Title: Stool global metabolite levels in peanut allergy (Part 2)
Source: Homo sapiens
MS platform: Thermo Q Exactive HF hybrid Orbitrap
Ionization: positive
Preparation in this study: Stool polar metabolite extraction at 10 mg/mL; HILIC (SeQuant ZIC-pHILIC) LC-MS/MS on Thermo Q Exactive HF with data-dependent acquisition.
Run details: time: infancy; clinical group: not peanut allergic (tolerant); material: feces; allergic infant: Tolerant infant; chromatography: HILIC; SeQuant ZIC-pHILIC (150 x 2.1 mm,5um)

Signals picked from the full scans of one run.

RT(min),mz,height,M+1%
6.16,88.0221,1.3e5,-
6.16,222.0799,1.3e5,-
6.16,173.0925,1.2e5,-
6.16,231.0980,1.2e5,-
6.18,253.1296,7.4e5,17
6.18,224.1401,6.6e5,11
6.18,439.1849,3.6e5,29
6.18,225.1241,2.0e5,-
6.18,217.1185,2.0e5,-
6.18,88.0224,1.8e5,-
6.18,245.1127,1.7e5,-
6.18,257.1143,1.6e5,-
6.18,162.0764,1.2e5,-
6.21,81.0454,5.0e5,-
6.21,187.0831,4.9e5,-
6.21,101.0797,4.5e5,-
6.21,202.1078,4.0e5,-
6.21,300.1541,3.2e5,-
6.21,189.0738,2.3e5,-
6.21,238.1074,2.0e5,-
6.21,186.0644,1.7e5,-
6.21,222.0874,1.7e5,-
6.21,126.0555,1.6e5,-
6.21,122.0717,1.6e5,-
6.21,305.1230,1.4e5,-
6.21,236.1842,1.3e5,-
6.21,245.0585,1.3e5,-
6.21,339.1653,1.2e5,-
6.23,382.1990,6.1e5,20
6.23,300.1568,4.1e5,-
6.23,195.0765,2.1e5,-
6.23,156.0298,1.6e5,-
6.23,196.0976,1.5e5,-
6.25,214.0916,2.4e5,-
6.25,252.2446,2.2e5,-
6.25,173.0926,1.9e5,-
6.25,117.0747,1.8e5,-
6.25,292.1306,1.4e5,-
6.25,243.0987,1.2e5,-
6.25,142.0868,1.2e5,-
6.27,382.1956,6.2e5,19
6.27,240.1236,5.3e5,-
6.27,253.1304,4.5e5,-
6.27,184.1184,3.2e5,-
6.27,161.1007,2.4e5,-
6.27,257.1121,2.2e5,-
6.27,153.0664,1.3e5,-
6.27,225.1243,1.3e5,-
6.29,227.1647,7.3e5,-
6.29,200.1033,6.7e5,-
6.29,358.1236,2.9e5,-
6.29,229.1192,2.8e5,-
6.29,180.0659,2.6e5,-
6.29,179.0605,2.3e5,-
6.29,186.1321,1.4e5,-
6.29,199.1085,1.3e5,-
6.29,226.1086,1.3e5,-
6.29,208.0862,1.2e5,-
6.34,223.1088,1.9e5,-
6.34,265.1521,1.8e5,-
6.34,245.1133,1.7e5,-
6.34,252.2424,1.6e5,-
6.34,245.0599,1.5e5,-
6.34,222.0884,1.2e5,-
6.36,251.1148,4.3e5,-
6.36,455.2042,2.3e5,-
6.36,214.1080,1.9e5,-
6.36,207.1008,1.8e5,-
6.36,505.2934,1.6e5,-
6.36,130.0867,1.6e5,-
6.38,227.1670,3.2e5,-
6.38,209.1040,1.3e5,-
6.38,155.0820,1.3e5,-
6.41,187.0722,3.5e5,23
6.41,156.0300,3.3e5,-
6.41,179.5567,2.2e5,-
6.41,225.1243,2.1e5,-
6.41,224.0923,1.9e5,-
6.41,233.1028,1.9e5,-
6.41,242.0956,1.8e5,-
6.41,247.1120,1.7e5,-
6.41,201.0961,1.4e5,-
6.41,180.1023,1.3e5,-
6.41,374.1692,1.3e5,-
6.41,187.1445,1.2e5,-
6.41,321.1497,1.2e5,-
6.43,186.1130,7.2e5,-
6.43,242.1146,2.9e5,-
6.43,182.0818,2.2e5,-
6.43,253.1496,2.0e5,-
6.43,178.0940,1.5e5,-
6.43,226.1086,1.5e5,-
6.45,246.1441,4.3e5,-
6.45,457.2063,3.1e5,37
6.45,235.1371,2.8e5,-
6.45,321.1463,2.6e5,-
6.45,242.0964,2.2e5,-
6.45,218.1391,2.2e5,-
6.45,288.1793,2.1e5,-
6.45,222.5943,2.0e5,-
6.45,416.1511,1.8e5,-
6.45,253.1518,1.7e5,-
6.45,207.0806,1.3e5,-
6.45,216.0877,1.2e5,-
6.48,260.1613,7.4e5,16
6.48,246.1458,3.5e5,-
6.48,142.0618,2.8e5,-
6.48,213.0991,2.5e5,-
6.48,130.0869,2.0e5,-
6.48,220.0613,1.9e5,-
6.48,288.1819,1.9e5,-
6.48,158.0970,1.7e5,-
6.48,245.0944,1.4e5,-
6.48,245.1144,1.2e5,-
6.48,316.1142,1.2e5,-
6.48,297.1460,1.1e5,-
6.51,208.5783,4.8e5,30
6.51,226.1294,4.1e5,-
6.51,144.9826,3.3e5,-
6.51,457.2106,2.7e5,43
6.51,230.0476,2.6e5,-
6.51,81.0342,2.2e5,-
6.51,225.1243,2.0e5,-
6.51,224.0922,2.0e5,-
6.51,214.1078,2.0e5,-
6.51,302.1583,1.7e5,-
6.51,302.1617,1.7e5,-
6.51,245.0967,1.6e5,-
6.51,416.1465,1.6e5,-
6.51,267.1241,1.5e5,-
6.51,233.1043,1.5e5,-
6.51,458.2105,1.3e5,-
6.51,282.0993,1.3e5,-
6.51,172.0610,1.2e5,-
6.51,167.0819,1.2e5,-
6.54,144.0660,3.6e5,-
6.54,231.0845,3.3e5,-
6.54,99.0447,3.2e5,-
6.54,140.0711,2.7e5,-
6.54,267.1215,2.3e5,-
6.54,230.0488,2.1e5,-
6.54,243.1050,2.1e5,-
6.54,329.1409,2.1e5,-
6.54,261.0941,1.8e5,-
6.54,285.1321,1.5e5,-
6.54,273.1458,1.4e5,-
6.54,226.1085,1.3e5,-
6.56,137.0463,7.2e5,-
6.56,208.1184,5.9e5,-
6.56,128.0712,3.2e5,-
6.56,248.1503,2.7e5,-
6.56,434.2381,2.0e5,-
6.56,131.0708,1.9e5,-
6.56,274.1384,1.5e5,-
6.56,214.0865,1.4e5,-
6.56,250.1643,1.3e5,-
6.56,221.5860,1.3e5,-
6.56,234.0875,1.2e5,-
6.59,154.0868,3.4e5,-
6.59,282.1021,1.6e5,-
6.59,158.1179,1.3e5,-
6.64,74.0608,6.3e5,-
6.64,206.1028,5.9e5,-
6.64,118.0868,2.3e5,-
6.64,210.1237,2.1e5,-
6.64,188.1285,1.8e5,-
6.64,238.1193,1.6e5,-
6.64,285.1347,1.3e5,-
6.66,216.1235,6.7e5,15
6.66,218.0928,5.3e5,-
6.66,176.1286,4.4e5,-
6.66,284.1438,4.3e5,29
6.66,168.0330,2.7e5,-
6.66,237.1066,2.4e5,36
6.66,172.5858,2.3e5,-
6.66,229.1192,2.1e5,-
6.66,181.0976,2.0e5,-
6.66,394.1568,1.8e5,-
6.66,252.6435,1.7e5,-
6.66,255.1461,1.6e5,-
6.66,385.1702,1.6e5,-
6.66,214.5966,1.3e5,-
6.66,385.1736,1.3e5,-
6.66,246.0967,1.2e5,-
6.68,201.0874,5.6e5,-
6.68,207.0884,5.4e5,-
6.68,284.1415,4.4e5,29
6.68,413.1655,3.3e5,-
6.68,197.0926,3.2e5,-
6.68,394.1528,2.7e5,-
6.68,110.0606,2.4e5,-
6.68,237.1077,2.4e5,36
6.68,147.0849,2.3e5,-
6.68,194.1397,2.3e5,-
6.68,226.1078,2.1e5,-
6.68,281.1509,1.7e5,-
6.68,231.0850,1.7e5,-
6.68,577.2291,1.6e5,-
6.68,219.5939,1.2e5,-
6.68,213.1243,1.2e5,-
